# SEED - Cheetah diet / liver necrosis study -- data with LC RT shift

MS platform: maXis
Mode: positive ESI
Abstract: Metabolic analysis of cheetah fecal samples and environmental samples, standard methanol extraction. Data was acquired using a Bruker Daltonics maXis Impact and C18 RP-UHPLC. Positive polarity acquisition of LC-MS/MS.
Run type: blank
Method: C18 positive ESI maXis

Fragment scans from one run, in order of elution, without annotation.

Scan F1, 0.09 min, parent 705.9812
Dominant (50-100%): 644.0101
Intermediate (15-50%): 602.0238 / 705.9776
Minor (0-15%): 84.9591 / 603.0370 / 622.0383 / 645.0111 / 646.0157 / 685.9683

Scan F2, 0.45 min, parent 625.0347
Dominant (50-100%): 622.0284
Intermediate (15-50%): 623.0321
Minor (0-15%): 393.9712 / 455.9868 / 475.9937 / 477.9905 / 540.0051 / 558.0164

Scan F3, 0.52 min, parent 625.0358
Dominant (50-100%): 622.0286
Intermediate (15-50%): 623.0320
Minor (0-15%): 393.9709 / 455.9883 / 475.9922 / 477.9892 / 540.0063 / 558.0173

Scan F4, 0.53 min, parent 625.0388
Dominant (50-100%): 622.0285
Intermediate (15-50%): 623.0316
Minor (0-15%): 393.9717 / 415.9736 / 455.9885 / 475.9960 / 477.9900 / 540.0064 / 558.0165

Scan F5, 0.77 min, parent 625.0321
Dominant (50-100%): 622.0287
Intermediate (15-50%): 623.0320
Minor (0-15%): 393.9712 / 455.9890 / 475.9953 / 477.9894 / 540.0063 / 558.0186

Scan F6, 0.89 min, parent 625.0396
Dominant (50-100%): 622.0287
Intermediate (15-50%): 623.0319
Minor (0-15%): 393.9707 / 455.9871 / 475.9957 / 477.9897 / 540.0066 / 558.0181

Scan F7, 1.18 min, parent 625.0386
Dominant (50-100%): 622.0287
Intermediate (15-50%): 623.0310
Minor (0-15%): 393.9713 / 455.9885 / 475.9933 / 477.9894 / 540.0057 / 558.0178

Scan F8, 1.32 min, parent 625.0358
Dominant (50-100%): 622.0289
Intermediate (15-50%): 623.0323
Minor (0-15%): 393.9716 / 475.9942 / 477.9906 / 540.0073 / 558.0167

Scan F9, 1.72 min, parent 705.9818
Dominant (50-100%): 644.0100
Intermediate (15-50%): 602.0231 / 645.0189 / 705.9827
Minor (0-15%): 685.9771

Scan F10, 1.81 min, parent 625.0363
Dominant (50-100%): 622.0287
Intermediate (15-50%): 623.0320
Minor (0-15%): 393.9721 / 455.9868 / 475.9959 / 477.9893 / 540.0062 / 558.0162

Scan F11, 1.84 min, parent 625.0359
Dominant (50-100%): 622.0289
Intermediate (15-50%): 623.0324
Minor (0-15%): 393.9690 / 455.9881 / 475.9939 / 477.9901 / 540.0063 / 558.0198

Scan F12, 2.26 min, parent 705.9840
Dominant (50-100%): 644.0102
Intermediate (15-50%): 602.0301 / 705.9816
Minor (0-15%): 582.0209 / 603.0295 / 645.0115

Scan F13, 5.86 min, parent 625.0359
Dominant (50-100%): 622.0284
Intermediate (15-50%): 623.0311
Minor (0-15%): 393.9718 / 455.9873 / 475.9937 / 477.9883 / 540.0067 / 558.0162

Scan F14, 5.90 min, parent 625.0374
Dominant (50-100%): 622.0287
Intermediate (15-50%): 623.0320
Minor (0-15%): 393.9699 / 455.9878 / 475.9949 / 477.9891 / 540.0070 / 558.0165

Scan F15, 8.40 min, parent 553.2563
Dominant (50-100%): 550.6292 / 551.6323
Intermediate (15-50%): 553.2580
Minor (0-15%): 184.8910 / 205.0857 / 298.3479 / 299.3552 / 419.1862 / 550.5005 / 551.5623 / 551.7030

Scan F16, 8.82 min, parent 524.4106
Dominant (50-100%): 522.5970
Minor (0-15%): 179.0700 / 184.8911 / 381.2945 / 522.5425

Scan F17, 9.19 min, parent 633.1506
Dominant (50-100%): 633.1502
Minor (0-15%): 91.0557 / 137.0645 / 169.0504 / 181.0822 / 209.0804 / 223.0602 / 266.9976 / 281.0432 / 283.0476 / 285.0108 / 286.0129 / 299.0639 / 300.0594 / 301.0617 / 343.0168 / 355.0728 / 356.0721 / 357.0687 / 358.0659 / 359.0648 / 361.0277 / 373.1006 / 374.1007 / 431.0858 / 631.4774

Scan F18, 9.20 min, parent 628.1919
Dominant (50-100%): 223.0645 / 355.0707
Intermediate (15-50%): 267.0005 / 281.0507 / 285.0107 / 299.0638 / 300.0624 / 356.0685 / 359.0312 / 371.1010
Minor (0-15%): 73.0469 / 149.0438 / 167.0551 / 179.0733 / 181.0847 / 195.0959 / 207.0326 / 209.0753 / 224.0601 / 225.0457 / 226.0492 / 237.1098 / 268.9767 / 286.0140 / 297.0765 / 301.0593 / 341.0179 / 342.0214 / 357.0663 / 358.0686 / 360.0279 / 372.1018 / 429.0913 / 625.0323 / 625.3037 / 625.3944

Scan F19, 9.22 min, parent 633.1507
Dominant (50-100%): 633.1494
Minor (0-15%): 195.0991 / 197.0781 / 221.1141 / 225.0571 / 226.0426 / 227.0386 / 285.0138 / 286.0081 / 299.0623 / 342.0257 / 355.0698 / 357.0657 / 358.0708 / 631.3164 / 631.4458 / 631.5230

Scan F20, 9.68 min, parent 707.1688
Dominant (50-100%): 707.1677
Minor (0-15%): 165.0566 / 184.8875 / 223.0676 / 225.0470 / 227.0416 / 239.0893 / 268.0017 / 285.0113 / 286.0062 / 297.0818 / 299.0600 / 301.0562 / 305.1846 / 341.0139 / 343.0162 / 355.0729 / 356.0674 / 357.0657 / 358.0569 / 373.1031 / 431.0866 / 703.6823

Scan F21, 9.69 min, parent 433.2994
Dominant (50-100%): 179.0016 / 194.9955 / 229.0021
Intermediate (15-50%): 164.9870 / 180.9824 / 197.0102 / 198.9908 / 210.9912 / 213.0066 / 214.9869 / 267.0887
Minor (0-15%): 180.0040 / 182.9981 / 184.8866 / 195.9934 / 196.9801 / 198.0105 / 214.0085 / 215.0214 / 215.9828 / 216.9821 / 230.9999 / 247.0128 / 249.0808 / 265.0749 / 281.1043 / 283.0840 / 433.2950

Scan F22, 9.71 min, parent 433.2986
Dominant (50-100%): 179.0018 / 180.9819 / 194.9957 / 197.0113 / 213.0080
Intermediate (15-50%): 164.9870 / 180.0016 / 196.9756 / 198.9911 / 210.9911 / 214.9860 / 229.0014 / 267.0931 / 433.3019
Minor (0-15%): 166.9840 / 182.9836 / 195.9930 / 198.0131 / 199.9946 / 209.0782 / 214.0039 / 215.0263 / 215.9826 / 216.9908 / 230.0034 / 231.0130 / 232.9940 / 247.0073 / 249.0815 / 263.0947 / 281.1050 / 431.3523

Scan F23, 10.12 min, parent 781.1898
Dominant (50-100%): 781.1880
Minor (0-15%): 91.0570 / 137.0561 / 223.0632 / 224.0690 / 225.0404 / 266.9975 / 281.0481 / 282.0470 / 286.0099 / 299.0663 / 300.0670 / 301.0576 / 341.0187 / 342.7771 / 355.0726 / 356.0745 / 357.0670 / 358.0603 / 359.0269 / 360.0230 / 361.0284 / 371.1042 / 372.1013 / 373.1035 / 431.0812

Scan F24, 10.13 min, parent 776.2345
Dominant (50-100%): 355.0700
Intermediate (15-50%): 223.0634 / 281.0521 / 285.0097 / 299.0640 / 300.0650 / 341.0182 / 356.0712 / 357.0690 / 359.0298 / 371.0989 / 429.0897
Minor (0-15%): 139.0759 / 147.0669 / 149.0446 / 167.0560 / 197.0779 / 224.0614 / 225.0427 / 226.0474 / 267.0014 / 282.0523 / 286.0106 / 297.0830 / 301.0645 / 311.1534 / 342.0236 / 358.0648 / 360.0298 / 361.0274 / 372.1052 / 373.1007 / 415.0378 / 430.0894 / 445.1221 / 503.1053

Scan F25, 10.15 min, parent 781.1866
Dominant (50-100%): 781.1883
Intermediate (15-50%): 356.0707
Minor (0-15%): 140.0704 / 149.0455 / 167.0535 / 197.0797 / 208.0295 / 223.0645 / 225.0449 / 267.0040 / 281.0492 / 282.0501 / 283.0473 / 285.0115 / 286.0119 / 287.0042 / 297.0836 / 298.0831 / 299.0635 / 300.0637 / 301.0660 / 341.0166 / 342.0169 / 355.0720 / 357.0666 / 358.0738 / 359.0267 / 360.0299 / 361.0278 / 371.1057 / 372.1049 / 373.1008 / 374.1087 / 429.0911 / 430.0897 / 431.0842

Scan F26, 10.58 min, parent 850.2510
Dominant (50-100%): 355.0712
Intermediate (15-50%): 223.0645 / 281.0515 / 285.0109 / 299.0633 / 341.0201 / 356.0678 / 357.0671 / 359.0282 / 371.1011 / 372.1034 / 429.0876
Minor (0-15%): 73.0479 / 149.0468 / 167.0564 / 221.0864 / 224.0649 / 225.0446 / 239.0957 / 267.0001 / 282.0519 / 297.0808 / 300.0620 / 301.0600 / 342.0178 / 343.0167 / 358.0760 / 360.0329 / 361.0244 / 373.0972 / 374.0909 / 415.0367 / 430.0911 / 431.0890 / 445.1180 / 446.1208

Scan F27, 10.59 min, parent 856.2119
Dominant (50-100%): 856.2099
Intermediate (15-50%): 301.0561 / 355.0708 / 356.0706 / 357.0674 / 358.0679 / 373.0998
Minor (0-15%): 170.0721 / 190.9043 / 197.0781 / 209.0348 / 223.0620 / 224.0647 / 251.0882 / 251.1257 / 285.0083 / 299.0620 / 300.0567 / 302.0580 / 341.0248 / 359.0273 / 359.0638 / 361.0289 / 371.1053 / 374.1007 / 429.0910 / 430.0910 / 431.0898 / 446.1237 / 447.1164

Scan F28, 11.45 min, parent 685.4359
Dominant (50-100%): 685.4360

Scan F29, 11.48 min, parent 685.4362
Dominant (50-100%): 685.4360

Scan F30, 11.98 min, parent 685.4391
Dominant (50-100%): 685.4320
Intermediate (15-50%): 123.0436 / 158.9644
Minor (0-15%): 118.9716 / 195.1028 / 197.0788 / 226.9510 / 425.2163 / 683.3572 / 683.4150 / 683.6404

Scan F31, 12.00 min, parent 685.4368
Dominant (50-100%): 685.4371
Minor (0-15%): 90.9775 / 123.0434 / 197.0768 / 216.9273 / 223.0925 / 226.9521 / 237.1075 / 239.0872 / 294.9463 / 311.1496 / 323.1528 / 683.4300 / 683.5185
